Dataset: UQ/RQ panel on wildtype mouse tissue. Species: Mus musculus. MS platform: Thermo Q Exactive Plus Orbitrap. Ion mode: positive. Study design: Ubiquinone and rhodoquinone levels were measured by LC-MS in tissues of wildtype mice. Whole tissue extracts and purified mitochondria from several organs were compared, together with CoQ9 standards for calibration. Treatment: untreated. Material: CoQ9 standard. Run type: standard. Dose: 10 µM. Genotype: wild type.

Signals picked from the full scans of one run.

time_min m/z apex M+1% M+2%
4.63 662.6 3.6e4 - -
4.64 663.4 1.6e6 - -
4.64 620.4 6.5e4 - -
4.64 851.6 4.7e4 54 -
4.64 686.6 4.6e4 - -
4.64 720.6 3.4e4 50 -
4.65 664.5 2.0e6 - -
4.65 710.5 3.9e5 - -
4.65 916.7 5.0e4 - -
4.65 635.4 4.0e4 53 -
4.67 664.5 4.0e6 42 7
4.67 618.6 5.1e4 34 -
4.68 680.5 6.1e6 30 12
4.68 685.4 2.0e6 - -
4.68 702.4 4.9e5 - -
4.68 608.4 1.5e5 - -
4.68 724.5 1.2e5 41 -
4.68 924.3 8.4e4 75 -
4.68 696.5 7.8e4 49 -
4.68 872.7 3.9e4 - -
4.68 927.3 3.5e4 - -
4.68 676.6 3.2e4 - -
4.69 623.4 4.4e5 42 -
4.69 837.5 5.2e4 50 -
4.69 810.4 4.1e4 80 -
4.69 717.4 3.3e4 - -
4.70 708.5 5.6e6 55 15
4.70 623.4 3.4e5 53 -
4.70 762.6 2.7e5 - -
4.70 797.4 1.9e5 - -
4.70 773.6 1.3e5 67 30
4.70 796.4 1.1e5 - -
4.70 766.4 1.1e5 59 17
4.70 907.7 7.8e4 - -
4.70 648.4 7.0e4 - -
4.70 917.7 5.0e4 74 -
4.70 765.4 4.6e4 77 -
4.70 913.7 4.5e4 - -
4.70 662.4 3.4e4 - -
4.70 791.6 3.3e4 - -
4.71 663.5 5.7e7 0 11
4.71 664.5 2.6e7 25 4
4.71 680.5 1.8e7 0 11
4.71 681.5 8.5e6 0 4
4.71 685.4 6.0e6 46 11
4.71 736.5 2.6e6 54 14
4.71 607.4 1.8e6 1 10
4.71 726.5 1.3e6 51 13
4.71 608.4 7.7e5 22 3
4.71 741.5 6.4e5 2 15
4.71 732.9 5.9e5 44 10
4.71 750.5 5.5e5 54 23
4.71 733.4 5.3e5 20 -
4.71 792.6 4.1e5 57 20
4.71 807.4 3.9e5 68 25
4.71 663.7 3.9e5 7 -
4.71 663.2 3.8e5 46 -
4.71 742.5 3.2e5 5 9
4.71 732.4 2.5e5 - -
4.71 806.4 2.3e5 - -
4.71 753.0 2.2e5 68 22
4.71 731.5 1.9e5 - -
4.71 753.4 1.9e5 69 18
4.71 664.7 1.8e5 - -
4.71 798.4 1.7e5 51 30
4.71 975.8 1.6e5 67 24
4.71 663.1 1.3e5 38 22
4.71 692.4 1.2e5 38 18
4.71 680.7 1.1e5 55 14
4.71 647.4 9.1e4 - -
4.71 663.8 8.7e4 31 -
4.71 906.7 7.4e4 - -
4.71 713.4 7.1e4 29 -
4.71 681.2 5.3e4 - -
4.71 663.0 5.2e4 - -
4.71 708.8 4.4e4 - -
4.71 685.2 4.2e4 - -
4.71 681.7 4.0e4 39 -
4.71 756.3 3.9e4 61 -
4.71 776.6 3.7e4 - -
4.71 633.4 3.5e4 - -
4.71 662.9 3.4e4 - -
4.72 664.5 2.1e7 30 5
4.72 708.5 6.1e6 50 14
4.72 701.4 3.0e6 47 19
4.72 663.2 3.1e5 58 -
4.72 691.9 1.3e5 58 -
4.72 663.8 1.3e5 21 -
4.72 691.4 1.1e5 - -
4.72 722.5 1.1e5 63 -
4.72 892.7 7.3e4 - -
4.72 706.5 5.9e4 - -
4.72 920.7 5.4e4 - -
4.72 934.7 4.8e4 - -
4.72 712.9 4.7e4 - -
4.72 721.5 4.2e4 - -
4.72 670.4 3.6e4 - -
4.73 763.6 1.6e5 72 29
4.73 836.6 9.1e4 69 -
4.73 641.4 6.4e4 - -
4.73 669.4 4.3e4 - -
4.73 612.6 4.2e4 - -
4.73 819.6 3.9e4 58 -
4.73 814.6 3.7e4 - -
4.73 867.7 3.5e4 - -
4.74 893.7 9.2e4 - -
4.74 895.7 7.9e4 - -
4.74 936.7 4.4e4 - -
4.74 891.7 4.4e4 - -
4.74 833.6 4.3e4 - -
4.76 632.6 6.6e4 44 11
4.76 612.6 4.6e4 40 -
4.77 849.6 4.5e4 47 23
4.77 658.6 4.2e4 36 -
4.77 844.6 3.6e4 63 -
4.77 931.7 3.6e4 - -
4.78 935.7 6.2e4 - -
4.78 690.6 6.1e4 - -
4.78 930.7 3.7e4 - -
4.79 719.5 4.1e4 50 -
4.79 714.6 3.4e4 50 -
4.80 748.7 4.3e4 40 -
4.80 677.5 3.4e4 - -
4.82 833.6 7.3e4 56 -
4.82 828.7 4.8e4 58 28
4.84 619.5 3.3e4 35 -
4.85 646.6 7.7e4 42 16
4.85 949.7 6.2e4 58 -
4.86 944.7 5.0e4 74 -
4.86 673.4 4.8e4 41 -
4.86 615.6 3.9e4 - -
4.87 704.6 5.3e4 48 23
4.88 630.5 3.3e5 5 14
4.88 631.5 1.7e5 11 -
4.88 603.5 6.9e4 - -
4.88 612.6 4.0e4 - -
4.92 751.4 2.5e5 - -
4.92 602.6 4.5e4 - -
4.92 963.7 3.4e4 49 -
4.93 752.4 4.0e5 - -
4.93 998.3 1.3e5 86 -
4.93 611.6 7.9e4 49 -
4.93 660.6 6.4e4 48 14
4.93 607.5 5.9e4 35 -
4.94 647.5 1.4e6 - -
4.95 649.5 4.7e5 51 9
4.95 763.6 1.3e5 50 16
4.97 610.2 1.6e6 11 -
4.97 708.5 5.4e5 46 12
4.97 716.9 1.5e5 43 16
4.97 716.4 1.4e5 8 30
4.97 717.4 1.4e5 14 -
4.97 683.4 1.1e5 37 8
4.97 818.6 3.3e4 - -
4.98 647.5 1.3e7 47 11
4.98 648.5 4.9e6 31 5
4.98 701.4 5.2e5 - -
4.98 664.5 3.8e5 11 4
4.98 610.6 2.4e5 43 -
4.98 638.7 7.3e4 40 -
4.98 628.5 3.4e4 45 -
4.99 611.2 1.8e6 63 17
4.99 750.4 1.2e6 3 -
4.99 752.4 7.3e5 41 11
4.99 751.4 6.1e5 - -
4.99 680.5 2.9e5 60 -
4.99 603.5 2.4e5 41 14
4.99 709.4 1.3e5 49 -
4.99 711.4 7.8e4 42 -
5.00 610.2 2.6e6 - -
5.00 631.1 4.0e5 54 -
5.00 633.1 2.0e5 49 26
5.00 703.4 1.0e5 - -
5.00 895.7 7.8e4 - -
5.00 897.7 4.3e4 - -
5.00 847.6 3.4e4 - -
5.01 612.2 1.4e6 39 -
5.01 612.6 5.0e4 - -
5.01 833.6 4.9e4 - -
5.01 826.6 3.9e4 82 -
5.02 977.7 3.6e4 61 -
5.02 972.8 3.4e4 66 -
5.03 831.6 8.6e4 58 -
5.03 616.6 5.5e4 34 14
5.03 621.5 4.9e4 48 -
5.04 611.2 2.8e5 - -
5.05 610.6 2.0e5 43 -
5.05 834.6 8.6e4 31 -
5.07 833.6 1.4e5 59 19
5.07 828.7 1.1e5 63 22
5.07 849.6 5.2e4 54 29
5.07 856.7 4.3e4 83 -
5.08 611.2 7.6e4 - -
5.09 603.5 2.3e5 - -
5.09 686.5 1.6e5 69 -
5.09 686.4 1.5e5 - -
5.09 681.5 1.1e5 27 -
5.13 610.6 1.8e5 - -
5.16 611.6 6.8e4 - -
5.17 603.5 1.1e5 - -
